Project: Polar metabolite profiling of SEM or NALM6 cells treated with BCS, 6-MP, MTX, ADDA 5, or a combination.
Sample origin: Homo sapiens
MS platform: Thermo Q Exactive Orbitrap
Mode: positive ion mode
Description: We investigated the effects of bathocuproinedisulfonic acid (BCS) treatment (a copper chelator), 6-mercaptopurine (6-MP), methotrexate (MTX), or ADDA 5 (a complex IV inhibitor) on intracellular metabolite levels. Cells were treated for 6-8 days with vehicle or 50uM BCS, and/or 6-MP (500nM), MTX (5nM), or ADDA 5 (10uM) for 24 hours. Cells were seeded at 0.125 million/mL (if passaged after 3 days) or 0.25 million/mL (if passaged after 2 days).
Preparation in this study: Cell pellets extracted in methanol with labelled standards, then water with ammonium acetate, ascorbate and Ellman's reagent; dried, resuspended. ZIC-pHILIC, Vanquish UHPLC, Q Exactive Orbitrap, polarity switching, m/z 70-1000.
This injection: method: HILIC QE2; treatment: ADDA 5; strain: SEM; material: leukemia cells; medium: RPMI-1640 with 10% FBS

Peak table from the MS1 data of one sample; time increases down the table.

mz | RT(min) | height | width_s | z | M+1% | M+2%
99.068 | 3.01 | 4.7e5 | 6 | - | - | -
337.102 | 3.01 | 4.6e5 | 15 | - | - | -
278.074 | 3.01 | 4.3e5 | 18 | - | - | -
268.129 | 3.01 | 4.1e5 | 19 | - | - | -
332.330 | 3.01 | 3.7e5 | 30 | - | - | -
305.303 | 3.01 | 3.5e5 | 19 | - | - | -
269.076 | 3.01 | 3.4e5 | 12 | - | - | -
190.061 | 3.01 | 2.8e5 | 10 | - | - | -
211.071 | 3.01 | 2.7e5 | 15 | - | - | -
355.063 | 3.01 | 2.5e5 | 18 | - | - | -
233.092 | 3.01 | 2.2e5 | 40 | - | - | -
162.103 | 3.01 | 2.2e5 | 34 | - | - | -
124.040 | 3.01 | 2.2e5 | 24 | - | - | -
200.184 | 3.01 | 1.9e5 | 25 | - | - | -
432.085 | 3.01 | 1.6e5 | 12 | - | - | -
352.321 | 3.01 | 1.5e5 | 22 | - | - | -
200.055 | 3.03 | 8.5e5 | 13 | - | - | -
114.055 | 3.03 | 3.4e5 | 10 | - | - | -
296.123 | 3.03 | 2.2e5 | 18 | - | - | -
81.017 | 3.05 | 1.7e6 | 12 | - | - | -
119.081 | 3.05 | 1.5e6 | 16 | - | - | -
80.025 | 3.05 | 8.2e5 | 13 | - | - | -
99.092 | 3.05 | 8.1e5 | 15 | - | - | -
80.021 | 3.05 | 2.1e5 | 18 | - | - | -
115.050 | 3.08 | 1.6e6 | 6 | - | - | -
304.299 | 3.08 | 1.6e6 | 19 | - | - | -
87.055 | 3.08 | 1.4e6 | 6 | - | - | -
99.079 | 3.08 | 1.4e6 | 10 | - | - | -
107.060 | 3.08 | 1.3e6 | 13 | - | - | -
115.087 | 3.08 | 1.3e6 | 6 | - | - | -
100.087 | 3.08 | 1.2e6 | 12 | - | - | -
141.066 | 3.08 | 8.8e5 | 47 | - | - | -
86.084 | 3.08 | 7.3e5 | 21 | - | - | -
96.068 | 3.08 | 5.4e5 | 12 | - | - | -
129.075 | 3.08 | 4.3e5 | 9 | - | - | -
90.055 | 3.08 | 3.4e5 | 21 | - | - | -
460.203 | 3.08 | 2.9e5 | 28 | - | - | -
418.023 | 3.08 | 2.8e5 | 19 | - | - | -
86.073 | 3.08 | 2.7e5 | 7 | - | - | -
377.166 | 3.08 | 2.1e5 | 44 | - | - | -
435.150 | 3.08 | 1.7e5 | 16 | - | - | -
197.123 | 3.08 | 1.5e5 | 46 | - | - | -
174.090 | 3.08 | 1.4e5 | 30 | - | - | -
263.124 | 3.08 | 1.3e5 | 10 | - | - | -
190.097 | 3.10 | 1.6e6 | 15 | 1 | 13 | -
396.085 | 3.10 | 7.9e5 | 21 | - | - | -
124.064 | 3.10 | 7.7e5 | 16 | - | - | -
98.047 | 3.10 | 7.1e5 | 21 | - | - | -
271.092 | 3.10 | 6.4e5 | 22 | - | - | -
554.106 | 3.10 | 6.0e5 | 42 | 1 | 35 | -
753.560 | 3.10 | 2.3e5 | 10 | - | - | -
324.064 | 3.10 | 2.2e5 | 28 | - | - | -
105.045 | 3.10 | 1.9e5 | 21 | - | - | -
170.096 | 3.10 | 1.9e5 | 28 | - | - | -
142.123 | 3.10 | 1.8e5 | 33 | - | - | -
253.081 | 3.10 | 1.8e5 | 21 | - | - | -
314.106 | 3.13 | 5.8e5 | 19 | - | - | -
99.068 | 3.13 | 5.1e5 | 7 | - | - | -
180.113 | 3.13 | 4.9e5 | 21 | - | - | -
98.075 | 3.13 | 3.5e5 | 13 | - | - | -
240.080 | 3.13 | 2.4e5 | 21 | - | - | -
199.108 | 3.13 | 1.8e5 | 19 | - | - | -
297.107 | 3.15 | 4.3e5 | 36 | - | - | -
124.098 | 3.15 | 2.7e5 | 10 | - | - | -
257.113 | 3.15 | 2.6e5 | 16 | - | - | -
216.087 | 3.15 | 2.5e5 | 28 | - | - | -
100.112 | 3.23 | 5.1e5 | 16 | - | - | -
132.066 | 3.23 | 3.2e5 | 7 | - | - | -
170.117 | 3.25 | 5.5e5 | 9 | - | - | -
214.071 | 3.25 | 5.3e5 | 60 | - | - | -
196.108 | 3.25 | 2.5e5 | 59 | - | - | -
130.159 | 3.25 | 1.9e5 | 24 | - | - | -
194.140 | 3.33 | 7.5e5 | 10 | - | - | -
231.135 | 3.33 | 7.3e5 | 6 | - | - | -
152.082 | 3.33 | 6.9e5 | 91 | - | - | -
217.119 | 3.33 | 6.1e5 | 6 | - | - | -
114.103 | 3.33 | 5.8e5 | 9 | - | - | -
193.108 | 3.33 | 5.7e5 | 25 | - | - | -
170.092 | 3.33 | 5.7e5 | 44 | - | - | -
222.135 | 3.33 | 4.6e5 | 12 | - | - | -
249.145 | 3.33 | 4.2e5 | 9 | - | - | -
185.103 | 3.33 | 4.0e5 | 13 | - | - | -
210.135 | 3.33 | 3.9e5 | 29 | - | - | -
168.077 | 3.33 | 3.9e5 | 18 | - | - | -
247.130 | 3.33 | 3.9e5 | 7 | - | - | -
216.124 | 3.33 | 3.2e5 | 6 | - | - | -
117.102 | 3.33 | 2.8e5 | 117 | - | - | -
245.151 | 3.33 | 2.7e5 | 15 | - | - | -
234.134 | 3.33 | 2.6e5 | 60 | - | - | -
123.092 | 3.33 | 2.5e5 | 80 | - | - | -
159.076 | 3.33 | 2.4e5 | 66 | - | - | -
226.130 | 3.33 | 2.3e5 | 31 | - | - | -
232.119 | 3.33 | 2.3e5 | 44 | - | - | -
154.061 | 3.33 | 2.3e5 | 97 | - | - | -
223.119 | 3.33 | 2.3e5 | 18 | - | - | -
211.119 | 3.33 | 2.2e5 | 25 | - | - | -
259.129 | 3.33 | 2.2e5 | 13 | - | - | -
205.108 | 3.33 | 2.1e5 | 57 | - | - | -
145.097 | 3.33 | 2.1e5 | 22 | - | - | -
147.077 | 3.33 | 2.1e5 | 21 | - | - | -
250.129 | 3.33 | 2.0e5 | 16 | - | - | -
238.130 | 3.33 | 1.9e5 | 46 | - | - | -
245.114 | 3.33 | 1.8e5 | 22 | - | - | -
157.072 | 3.33 | 1.8e5 | 40 | - | - | -
198.087 | 3.33 | 1.8e5 | 27 | - | - | -
240.109 | 3.33 | 1.8e5 | 18 | - | - | -
221.114 | 3.33 | 1.7e5 | 13 | - | - | -
227.114 | 3.33 | 1.6e5 | 36 | - | - | -
225.098 | 3.33 | 1.6e5 | 44 | - | - | -
277.140 | 3.33 | 1.4e5 | 18 | - | - | -
252.109 | 3.33 | 1.3e5 | 19 | - | - | -
101.035 | 3.35 | 1.7e6 | 4 | - | - | -
115.050 | 3.35 | 1.5e6 | 6 | - | - | -
121.076 | 3.35 | 1.1e6 | 6 | - | - | -
139.087 | 3.35 | 1.0e6 | 13 | - | - | -
124.051 | 3.35 | 9.6e5 | 10 | - | - | -
232.081 | 3.35 | 6.9e5 | 31 | - | - | -
808.583 | 3.35 | 5.3e5 | 6 | - | - | -
327.118 | 3.35 | 5.2e5 | 6 | - | - | -
311.073 | 3.35 | 3.8e5 | 7 | - | - | -
663.452 | 3.35 | 2.9e5 | 37 | - | - | -
460.203 | 3.35 | 2.5e5 | 25 | - | - | -
316.066 | 3.35 | 2.2e5 | 37 | - | - | -
140.071 | 3.35 | 2.0e5 | 16 | - | - | -
423.150 | 3.35 | 1.8e5 | 31 | - | - | -
380.167 | 3.35 | 1.8e5 | 36 | - | - | -
172.060 | 3.35 | 1.6e5 | 21 | - | - | -
303.071 | 3.35 | 1.5e5 | 10 | - | - | -
207.088 | 3.35 | 1.3e5 | 15 | - | - | -
810.599 | 3.38 | 1.5e6 | 6 | - | - | -
86.079 | 3.38 | 1.5e6 | 10 | - | - | -
119.082 | 3.38 | 1.5e6 | 7 | - | - | -
732.553 | 3.38 | 1.2e6 | 6 | 1 | 40 | -
445.108 | 3.38 | 9.1e5 | 6 | 1 | 21 | -
117.066 | 3.38 | 8.0e5 | 12 | - | - | -
373.123 | 3.38 | 7.6e5 | 18 | - | - | -
289.091 | 3.38 | 7.4e5 | 15 | - | - | -
746.604 | 3.38 | 6.9e5 | 4 | - | - | -
734.567 | 3.38 | 6.9e5 | 6 | - | - | -
479.944 | 3.38 | 6.9e5 | 35 | - | - | -
482.905 | 3.38 | 6.2e5 | 19 | - | - | -
280.136 | 3.38 | 5.4e5 | 18 | - | - | -
329.097 | 3.38 | 4.5e5 | 15 | - | - | -
547.059 | 3.38 | 4.0e5 | 7 | - | - | -
266.113 | 3.38 | 3.3e5 | 13 | - | - | -
185.083 | 3.38 | 3.1e5 | 15 | - | - | -
269.113 | 3.38 | 3.0e5 | 22 | - | - | -
86.073 | 3.38 | 2.8e5 | 25 | - | - | -
747.571 | 3.38 | 2.6e5 | 9 | - | - | -
239.139 | 3.38 | 2.4e5 | 58 | - | - | -
135.080 | 3.38 | 2.3e5 | 34 | - | - | -
200.093 | 3.38 | 1.9e5 | 98 | - | - | -
180.077 | 3.38 | 1.8e5 | 28 | - | - | -
147.092 | 3.38 | 1.7e5 | 35 | - | - | -
224.103 | 3.38 | 1.6e5 | 33 | - | - | -
218.140 | 3.38 | 1.5e5 | 15 | - | - | -
287.123 | 3.38 | 1.4e5 | 22 | - | - | -
185.103 | 3.40 | 3.7e5 | 9 | - | - | -
139.061 | 3.40 | 2.9e5 | 43 | - | - | -
234.098 | 3.40 | 1.9e5 | 87 | - | - | -
275.124 | 3.40 | 1.7e5 | 28 | - | - | -
201.098 | 3.40 | 1.6e5 | 12 | - | - | -
132.077 | 3.40 | 1.4e5 | 18 | - | - | -
108.044 | 3.43 | 1.4e5 | 7 | - | - | -
193.078 | 3.45 | 4.2e5 | 15 | - | - | -
343.129 | 3.45 | 3.7e5 | 10 | - | - | -
594.041 | 3.45 | 2.9e5 | 15 | - | - | -
197.123 | 3.45 | 1.6e5 | 22 | - | - | -
470.031 | 3.45 | 1.5e5 | 13 | - | - | -
99.079 | 3.48 | 1.6e6 | 9 | - | - | -
301.102 | 3.48 | 1.2e6 | 16 | - | - | -
878.876 | 3.48 | 9.0e5 | 9 | 1 | 32 | -
306.081 | 3.48 | 8.4e5 | 13 | - | - | -
288.071 | 3.48 | 7.8e5 | 13 | - | - | -
120.068 | 3.48 | 7.0e5 | 10 | - | - | -
466.907 | 3.48 | 6.1e5 | 20 | - | - | -
910.848 | 3.48 | 5.6e5 | 12 | - | - | -
99.068 | 3.48 | 5.5e5 | 24 | - | - | -
207.074 | 3.48 | 5.1e5 | 13 | - | - | -
142.050 | 3.48 | 4.4e5 | 19 | - | - | -
153.066 | 3.48 | 4.0e5 | 22 | - | - | -
143.101 | 3.48 | 2.5e5 | 19 | - | - | -
157.170 | 3.48 | 2.3e5 | 31 | - | - | -
171.124 | 3.48 | 2.3e5 | 46 | - | - | -
284.124 | 3.48 | 2.2e5 | 28 | - | - | -
905.893 | 3.48 | 2.2e5 | 25 | - | - | -
162.090 | 3.48 | 1.6e5 | 24 | - | - | -
211.088 | 3.48 | 1.5e5 | 16 | - | - | -
72.044 | 3.48 | 1.4e5 | 20 | - | - | -
232.154 | 3.50 | 1.3e6 | 24 | 1 | 12 | -
186.089 | 3.50 | 3.3e5 | 24 | - | - | -
202.071 | 3.50 | 2.6e5 | 45 | - | - | -
144.066 | 3.50 | 2.6e5 | 26 | - | - | -
169.061 | 3.50 | 1.9e5 | 28 | - | - | -
126.055 | 3.52 | 4.6e5 | 25 | - | - | -
200.103 | 3.52 | 2.7e5 | 9 | - | - | -
206.066 | 3.52 | 1.7e5 | 22 | - | - | -
152.071 | 3.55 | 7.5e5 | 15 | - | - | -
222.098 | 3.55 | 4.1e5 | 19 | - | - | -
184.108 | 3.55 | 2.9e5 | 57 | - | - | -
